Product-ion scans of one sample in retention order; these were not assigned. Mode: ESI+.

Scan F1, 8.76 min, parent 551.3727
87.0411 ... 119
99.0825 ... 90
116.0955 ... 127
153.0428 ... 93
161.0826 ... 93
197.1173 ... 119
215.1397 ... 99
225.0425 ... 113
282.2748 ... 188
290.1522 ... 87
298.3484 ... 130
299.3160 ... 130
331.2052 ... 130
337.1057 ... 110
338.1129 ... 119
451.2496 ... 90
549.4168 ... 107
551.3696 ... 999

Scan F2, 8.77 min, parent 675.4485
81.0290 ... 46
99.0799 ... 57
157.1221 ... 106
206.1381 ... 37
331.2411 ... 34
337.1039 ... 512
338.1044 ... 45
365.1353 ... 815
366.0800 ... 36
366.1421 ... 129
371.2422 ... 40
632.4493 ... 35
644.0075 ... 33
672.4450 ... 39
672.5196 ... 38
672.9686 ... 214
673.4686 ... 328
675.4474 ... 999

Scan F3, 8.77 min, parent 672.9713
81.0318 ... 209
87.0453 ... 192
99.0789 ... 203
99.1199 ... 215
181.1688 ... 203
190.9025 ... 273
264.1797 ... 238
631.3884 ... 320
643.0524 ... 256
669.3673 ... 320
669.4333 ... 813
669.5162 ... 273
669.9294 ... 999
670.4543 ... 709
670.7714 ... 197
670.9510 ... 261
671.0162 ... 395
672.9711 ... 801

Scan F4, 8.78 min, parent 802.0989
99.0809 ... 323
101.0954 ... 245
115.0745 ... 362
117.0907 ... 999
157.1186 ... 275
175.1315 ... 659
186.1233 ... 307
215.1450 ... 409
233.1750 ... 469
244.1635 ... 309
273.1897 ... 438
331.2329 ... 256
389.2528 ... 235
447.2939 ... 251
505.3439 ... 249
563.3839 ... 323
679.4608 ... 276
737.5004 ... 227

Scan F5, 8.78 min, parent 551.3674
117.0891 ... 53
160.9602 ... 63
161.0595 ... 73
177.1134 ... 52
187.0534 ... 45
206.1409 ... 47
282.2762 ... 45
298.3379 ... 62
299.3126 ... 60
310.3152 ... 52
331.2084 ... 62
338.1151 ... 83
389.2481 ... 50
490.0127 ... 48
495.1104 ... 55
522.7440 ... 60
548.6154 ... 53
551.3712 ... 999

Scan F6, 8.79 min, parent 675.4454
87.0471 ... 38
99.0793 ... 98
157.1211 ... 91
166.1257 ... 38
206.1398 ... 123
293.2038 ... 44
293.7075 ... 41
337.1050 ... 415
365.1339 ... 836
366.1403 ... 43
631.3931 ... 39
652.4477 ... 51
659.4460 ... 39
672.4464 ... 48
672.5145 ... 42
672.9724 ... 319
673.4733 ... 247
675.4466 ... 999

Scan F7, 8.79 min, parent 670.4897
81.0313 ... 468
87.0448 ... 999
99.0792 ... 714
117.0906 ... 309
157.1236 ... 975
175.1264 ... 381
206.1426 ... 698
215.1649 ... 412
235.1583 ... 396
467.3284 ... 278
487.3210 ... 285
646.5382 ... 293
652.3249 ... 301
662.0703 ... 301
667.4268 ... 619
667.5418 ... 468
667.9578 ... 278
668.4495 ... 293

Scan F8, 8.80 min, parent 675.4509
87.0463 ... 63
99.0810 ... 59
117.0895 ... 55
157.1213 ... 77
206.1418 ... 106
215.1601 ... 50
233.1747 ... 74
235.1604 ... 47
337.1041 ... 365
365.1367 ... 880
366.1400 ... 229
371.2330 ... 48
672.4592 ... 66
672.4988 ... 86
672.9730 ... 339
673.3766 ... 47
673.4709 ... 247
675.4506 ... 999

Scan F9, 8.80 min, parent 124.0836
83.0573 ... 33
124.0860 ... 999

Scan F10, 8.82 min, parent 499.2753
87.0452 ... 116
122.0700 ... 76
209.1523 ... 67
233.0852 ... 101
283.2655 ... 107
284.1209 ... 73
285.8143 ... 101
381.2950 ... 73
409.1033 ... 73
457.2607 ... 70
461.2050 ... 89
475.2822 ... 113
496.5739 ... 972
496.7547 ... 79
497.2803 ... 76
497.3799 ... 128
497.5713 ... 354
499.2750 ... 999

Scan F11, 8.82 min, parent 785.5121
81.0325 ... 112
87.0443 ... 395
156.1051 ... 69
175.1310 ... 144
233.1746 ... 68
261.1757 ... 64
272.1909 ... 64
277.2196 ... 64
337.1083 ... 114
365.1225 ... 98
445.2407 ... 135
452.7397 ... 94
762.5102 ... 98
782.5571 ... 69
783.0323 ... 165
783.5449 ... 403
783.8596 ... 78
785.5148 ... 999

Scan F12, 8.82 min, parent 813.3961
117.0891 ... 140
175.1327 ... 126
215.1412 ... 150
233.1734 ... 78
244.1588 ... 170
302.2100 ... 80
305.8751 ... 114
337.1046 ... 999
338.1090 ... 253
447.3011 ... 121
496.8421 ... 77
505.3368 ... 106
506.3285 ... 83
612.4149 ... 91
679.4730 ... 155
728.4892 ... 83
805.5888 ... 109
810.6142 ... 98

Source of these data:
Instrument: maXis
Sample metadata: run type: blank
Title: Danone fermentation study
MassIVE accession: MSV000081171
